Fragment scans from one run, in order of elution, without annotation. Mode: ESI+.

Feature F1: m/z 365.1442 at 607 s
Dominant (70-100%): 158.9639 90.9763 226.9509. Trace (0-10%): 363.2219 163.0750 331.0429 249.1122 362.2540 298.9679 312.1527 163.0048 243.0937 197.9794 363.2969 258.8989 294.9417 243.2170 324.3181 296.9903 357.8373 158.9236.

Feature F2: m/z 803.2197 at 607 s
Dominant (70-100%): 803.2165 226.9510. Major (30-70%): 158.9640 430.9153. Minor (10-30%): 498.9043 362.9277 783.5291 801.5692 800.8940 90.9765 783.8788 569.3744. Trace (0-10%): 787.1978 793.9437 777.7936 352.8933 737.3755 345.7287 801.5050 784.1895 800.5563 120.9907 404.9120 270.9769 690.9738 800.4736 87.0415 789.6053.

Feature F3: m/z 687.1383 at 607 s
Dominant (70-100%): 687.1365 685.4406. Minor (10-30%): 226.9518 158.9640. Trace (0-10%): 215.1495 667.7737 429.2853 684.4542 666.7770 643.4393 639.8491 633.9445 430.9152 685.1411 161.0137 649.5397 256.1553 578.7546 605.4262 668.1312 672.0912 150.1264 352.9088 662.0685 684.3544 427.1471 661.9586.

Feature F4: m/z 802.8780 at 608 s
Dominant (70-100%): 802.8754 226.9498. Minor (10-30%): 430.9149 158.9637 362.9220 801.2363 498.8997 800.5383 294.9395 783.5240 800.0280. Trace (0-10%): 784.5540 81.0313 800.8825 566.8785 787.6969 800.4719 363.9303 783.1954 799.4918 402.9242 760.0270 499.9044 648.0931 175.0394 696.9619 800.7017 567.7689.

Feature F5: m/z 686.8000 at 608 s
Dominant (70-100%): 686.7983. Minor (10-30%): 226.9520. Trace (0-10%): 158.9656 666.7573 684.4419 684.8090 683.9487 186.1265 668.1138 215.1485 667.0975 362.9227 626.0760 667.4500 667.8000 684.9472 668.4599 453.9012 107.9698 282.1828.

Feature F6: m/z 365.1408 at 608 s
Dominant (70-100%): 365.1364. Minor (10-30%): 226.9513 158.9641 90.9772. Trace (0-10%): 363.1793 363.2488 330.1608 357.9008 321.1364 298.9365 161.0178 331.9125 298.9811 162.9952 227.0284 228.9559 226.8544 230.9842 295.1515 149.0253 158.9245 262.1997 255.1328 91.9773 243.0932 129.9862 227.9503 294.9275.

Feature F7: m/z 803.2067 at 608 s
Dominant (70-100%): 803.2158. Major (30-70%): 226.9518 430.9193. Minor (10-30%): 498.9037 800.5404 783.8749 800.8765. Trace (0-10%): 362.9208 87.0456 783.2513 801.0216 783.5402 784.1955 799.5169 243.9393 794.0931 800.0187 782.7844 793.0829 793.8901 801.5352 784.1110 800.9373 801.3107 227.9520 726.7846 191.0640 325.2149.

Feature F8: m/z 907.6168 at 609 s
Dominant (70-100%): 907.6178. Major (30-70%): 226.9525 362.9255. Minor (10-30%): 430.9095 158.9632 770.8605 885.1017 498.8967 634.8721 702.8698. Trace (0-10%): 903.6364 904.4246 838.8185 703.8579 884.6125 903.1030 635.8911 872.5742 691.4407 863.5708 402.2593 840.5734 184.8819 298.9689 662.0506 186.1225 880.5946 905.7228.

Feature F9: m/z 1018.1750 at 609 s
Dominant (70-100%): 1018.1843. Major (30-70%): 226.9516. Minor (10-30%): 994.6935 989.1749 200.9529 158.9619. Trace (0-10%): 337.1025 995.1728 995.6603 447.9058 362.8982 227.9505 311.9295 379.9050 430.9053 358.9316 1016.1752 1015.6658 365.1353 472.8917 884.8098 552.6491 183.0671 273.0580 833.5052 932.1354 1015.8995 174.9628.

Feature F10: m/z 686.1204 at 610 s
Dominant (70-100%): 686.1215. Minor (10-30%): 684.4689 226.9525 667.4464. Trace (0-10%): 683.9494 158.9599 243.9445 671.1216 667.1034 683.4386 203.1287 681.2109 117.0894 552.3831 81.0268 118.0934 378.9092 679.6111 268.1828 662.4128 87.0425.

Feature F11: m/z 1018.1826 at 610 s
Dominant (70-100%): 1018.1812. Minor (10-30%): 226.9527. Trace (0-10%): 87.0436 995.6705 1015.2119 341.1960 200.9497 158.9625 989.1765 1015.6875 621.3793 994.6518 988.6896 216.9209 242.8953 420.8731 362.9167 803.9116 1016.2371 461.9316 676.8612 995.1889 100.9427 298.9733 357.1878 1016.1870 294.9428 815.5844.

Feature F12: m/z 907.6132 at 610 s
Dominant (70-100%): 226.9525 907.6179. Minor (10-30%): 362.9245 634.8743 430.9092 885.1221 770.8548. Trace (0-10%): 158.9635 873.6014 702.8642 498.9288 905.1306 566.8727 243.9387 567.8795 703.8724 905.6418 315.2101 880.5956 354.8846 903.8057 235.0008 275.3262 424.2889 874.0878 884.6205 904.1431 256.9642.

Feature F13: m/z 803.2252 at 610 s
Dominant (70-100%): 803.2178 226.9509. Minor (10-30%): 498.9001 158.9610 430.9158 800.8830 362.9279. Trace (0-10%): 801.5392 783.1865 801.2222 800.4670 764.4001 800.0332 672.9961 793.3414 87.0428 90.9804 800.5309 539.3460 432.9229 308.9559 787.8483 431.9078 753.1953 324.8910 622.8549 356.7345 796.0085.

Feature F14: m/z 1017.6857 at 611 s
Dominant (70-100%): 1017.6871. Minor (10-30%): 226.9515 994.6876. Trace (0-10%): 1015.7048 1015.2203 87.0430 362.9261 995.1888 447.9087 989.1661 1015.3660 243.9402 1010.7473 736.3097 972.1763 995.6724 945.1198 864.2819 162.9994 252.8748 671.0180 687.4345 139.0688 563.3898 591.3875 299.0577 365.9393 584.8464.

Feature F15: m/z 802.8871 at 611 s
Dominant (70-100%): 802.8826 226.9510. Major (30-70%): 158.9645. Minor (10-30%): 498.9047 430.9109 800.5547 362.9290 90.9788 787.2149 801.0552 783.8798. Trace (0-10%): 800.8833 294.9418 566.8832 371.2396 800.6216 801.1894 324.0071 258.9556 799.5441 185.8151 326.9916 770.8382 797.3290 800.7819 801.2327 757.0062 783.5353.

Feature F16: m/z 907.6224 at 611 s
Dominant (70-100%): 226.9523. Major (30-70%): 907.6214 362.9290. Minor (10-30%): 430.9105 158.9620 294.9474 634.8749. Trace (0-10%): 566.8868 904.7201 498.9047 770.8651 702.8622 863.5545 884.6161 903.1243 905.6332 903.7570 184.8890 295.9456 855.5869 903.5853 873.0757 227.9518 311.2909 416.2530 845.3746 826.5921 838.8415.

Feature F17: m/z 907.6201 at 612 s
Dominant (70-100%): 226.9512 907.6144. Minor (10-30%): 362.9268 158.9630 885.1016 770.8461 634.8740 905.1337 227.9599 294.9397 467.8192. Trace (0-10%): 872.6038 873.0079 498.9142 844.9551 805.5182 430.9169 437.1728 566.8928 903.6062 702.8536 873.1078 216.9259 265.9593 903.1418 186.1258 465.1070 379.9511.

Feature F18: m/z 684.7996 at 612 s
Dominant (70-100%): 226.9516. Major (30-70%): 158.9642 342.2038 681.8829 447.9046. Minor (10-30%): 680.9618 605.1552 87.0448 200.9641 311.9248 679.4673 287.1865 367.1360 257.0005 284.1789 681.7456.

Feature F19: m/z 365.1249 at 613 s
Dominant (70-100%): 226.9508 90.9766. Major (30-70%): 158.9638. Minor (10-30%): 227.9518 243.1022. Trace (0-10%): 363.2552 184.8868 233.1351 105.0331 92.9804 160.9641 101.0675 163.0043 108.9844 197.9783 301.2139 132.9881 261.1004 305.8566 202.0087 258.2789 298.9755 363.0267 243.0681 228.9629 318.1151.

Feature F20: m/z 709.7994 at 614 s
Dominant (70-100%): 686.7939 686.1187 686.4547. Major (30-70%): 687.1384 365.1346 687.4786 706.1407. Minor (10-30%): 226.9465 706.4907 158.9649 687.7992 200.9502 686.6991 707.4940 687.5499 366.1342 687.0793 515.9227 686.2601 216.9193 299.1192 620.7659. Trace (0-10%): 675.4580 682.8806 686.3384 707.1970 709.8058 437.8869.

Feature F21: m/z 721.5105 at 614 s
Dominant (70-100%): 685.4377. Minor (10-30%): 226.9509 721.5079 686.4357. Trace (0-10%): 663.4566 551.3195 158.9645 719.5048 495.2718 364.1508 216.9148 437.1938 447.8928.

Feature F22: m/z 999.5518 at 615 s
Dominant (70-100%): 337.1041. Minor (10-30%): 338.1082 685.4399. Trace (0-10%): 686.4393 226.9514 687.4393 999.5468.

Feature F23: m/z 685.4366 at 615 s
Dominant (70-100%): 685.4368. Trace (0-10%): 226.9521.

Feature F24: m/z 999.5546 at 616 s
Dominant (70-100%): 337.1048. Minor (10-30%): 338.1090 685.4370. Trace (0-10%): 686.4418 339.1113.

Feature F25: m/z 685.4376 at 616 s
Dominant (70-100%): 685.4368.

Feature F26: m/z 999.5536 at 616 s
Dominant (70-100%): 337.1052. Minor (10-30%): 338.1092 685.4369. Trace (0-10%): 686.4420 226.9503 687.4449 339.1126.

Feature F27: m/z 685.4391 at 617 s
Dominant (70-100%): 685.4390.

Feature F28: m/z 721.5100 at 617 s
Dominant (70-100%): 685.4386. Minor (10-30%): 721.5061 686.4435. Trace (0-10%): 663.4593 226.9527 664.4520 158.9640 551.3328 383.1389.

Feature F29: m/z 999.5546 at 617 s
Dominant (70-100%): 337.1059. Minor (10-30%): 338.1093 685.4380. Trace (0-10%): 686.4447 226.9535 339.1100.

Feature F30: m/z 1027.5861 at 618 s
Dominant (70-100%): 365.1377. Minor (10-30%): 366.1405 226.9521 685.4419. Trace (0-10%): 1025.6599 362.9232 367.1452 686.4391 365.0870 362.2418 365.0619 1027.5710 687.4495.

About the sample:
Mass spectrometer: maXis
Run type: blank
Dataset: Danone fermentation study
MassIVE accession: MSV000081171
